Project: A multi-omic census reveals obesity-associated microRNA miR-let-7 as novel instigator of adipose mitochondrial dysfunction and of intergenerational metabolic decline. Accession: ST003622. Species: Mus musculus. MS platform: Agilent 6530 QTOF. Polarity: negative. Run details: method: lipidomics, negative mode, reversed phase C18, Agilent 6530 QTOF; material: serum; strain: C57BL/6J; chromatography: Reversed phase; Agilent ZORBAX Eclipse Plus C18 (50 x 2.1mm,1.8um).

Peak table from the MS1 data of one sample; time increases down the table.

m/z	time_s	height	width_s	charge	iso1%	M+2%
363.249	677	1.6e3	38	-	-	-
294.179	677	1.3e3	31	-	-	-
212.097	677	1.2e3	9	-	-	-
159.076	678	2.5e3	7	-	-	-
611.021	678	1.3e3	6	-	-	-
997.006	678	1.1e3	5	-	-	-
276.991	678	2.4e3	52	-	-	-
134.046	678	1.9e3	106	-	-	-
375.177	678	1.7e3	57	-	-	-
98.938	678	1.4e3	5	-	-	-
415.306	678	1.3e3	18	-	-	-
337.228	679	2.2e3	18	-	-	-
240.978	679	1.9e3	49	-	-	-
220.999	679	1.8e3	10	-	-	-
181.067	679	1.4e3	20	-	-	-
908.997	679	1.1e3	28	-	-	-
266.150	679	1.1e3	20	-	-	-
958.971	679	1.4e3	97	-	-	-
520.907	679	1.3e3	4	-	-	-
285.020	679	1.2e3	6	-	-	-
693.013	679	1.1e3	11	-	-	-
726.979	680	1.1e3	3	-	-	-
261.137	680	1.1e3	6	-	-	-
859.008	680	1.2e3	54	-	-	-
365.263	681	1.3e3	29	-	-	-
523.002	682	1.8e3	29	-	-	-
282.973	682	1.7e3	38	-	-	-
217.121	682	2.5e3	9	-	-	-
203.101	682	1.4e3	4	-	-	-
308.000	682	1.3e3	8	-	-	-
195.084	682	1.2e3	9	-	-	-
100.996	683	2.1e3	8	-	-	-
238.997	683	1.7e3	4	-	-	-
146.969	683	1.2e3	4	-	-	-
219.004	683	1.6e3	9	-	-	-
948.977	684	1.2e3	4	-	-	-
642.994	684	1.8e3	248	-	-	-
383.013	684	1.3e3	15	-	-	-
234.974	684	1.1e3	8	-	-	-
551.223	685	1.3e3	3	-	-	-
382.130	685	1.2e3	12	-	-	-
226.977	685	1.2e3	7	-	-	-
160.055	685	1.1e3	16	-	-	-
739.015	685	1.1e3	26	-	-	-
711.005	685	1.1e3	6	-	-	-
629.017	686	1.2e3	35	-	-	-
381.230	686	1.2e3	9	-	-	-
663.023	686	1.7e3	10	-	-	-
203.098	686	1.3e3	12	-	-	-
337.226	687	1.5e3	5	-	-	-
130.943	687	1.4e3	87	-	-	-
202.030	687	1.2e3	7	-	-	-
261.137	687	1.1e3	8	-	-	-
179.055	687	1.7e3	2	-	-	-
423.137	687	1.6e3	6	-	-	-
233.028	687	1.6e3	15	-	-	-
299.145	687	1.5e3	6	-	-	-
581.035	687	1.5e3	10	-	-	-
100.998	688	2.1e3	15	-	-	-
482.147	688	1.5e3	8	-	-	-
156.025	688	1.1e3	20	-	-	-
949.005	688	1.4e3	13	-	-	-
483.128	688	1.2e3	4	-	-	-
447.023	689	2.4e3	10	-	-	-
337.228	689	1.5e3	11	-	-	-
181.069	689	1.3e3	26	-	-	-
159.076	689	2.4e3	8	-	-	-
390.004	689	1.7e3	9	-	-	-
611.012	689	1.5e3	20	-	-	-
195.083	689	1.3e3	17	-	-	-
238.999	690	1.3e3	6	-	-	-
225.995	690	1.2e3	19	-	-	-
241.093	690	1.2e3	24	-	-	-
745.009	690	1.4e3	4	-	-	-
464.136	690	1.3e3	26	-	-	-
554.008	690	1.2e3	19	-	-	-
102.931	690	1.1e3	3	-	-	-
142.115	691	1.3e3	3	-	-	-
192.959	691	1.1e3	17	-	-	-
786.009	691	1.1e3	18	-	-	-
629.010	692	1.4e3	4	-	-	-
711.018	692	1.2e3	4	-	-	-
469.282	692	1.1e3	6	-	-	-
182.989	692	1.1e3	22	-	-	-
282.972	692	1.7e3	3	-	-	-
551.218	692	1.4e3	9	-	-	-
274.961	692	1.3e3	9	-	-	-
693.010	692	1.2e3	6	-	-	-
297.147	692	1.1e3	5	-	-	-
880.041	692	1.1e3	46	-	-	-
717.027	693	1.3e3	61	-	-	-
138.020	693	1.3e3	8	-	-	-
422.993	693	1.2e3	32	-	-	-
271.090	693	1.1e3	5	-	-	-
410.313	693	1.1e3	10	-	-	-
376.103	694	1.9e3	12	-	-	-
471.027	694	1.6e3	10	-	-	-
198.043	694	1.1e3	4	-	-	-
155.005	694	3.0e3	6	-	-	-
793.005	694	1.3e3	47	-	-	-
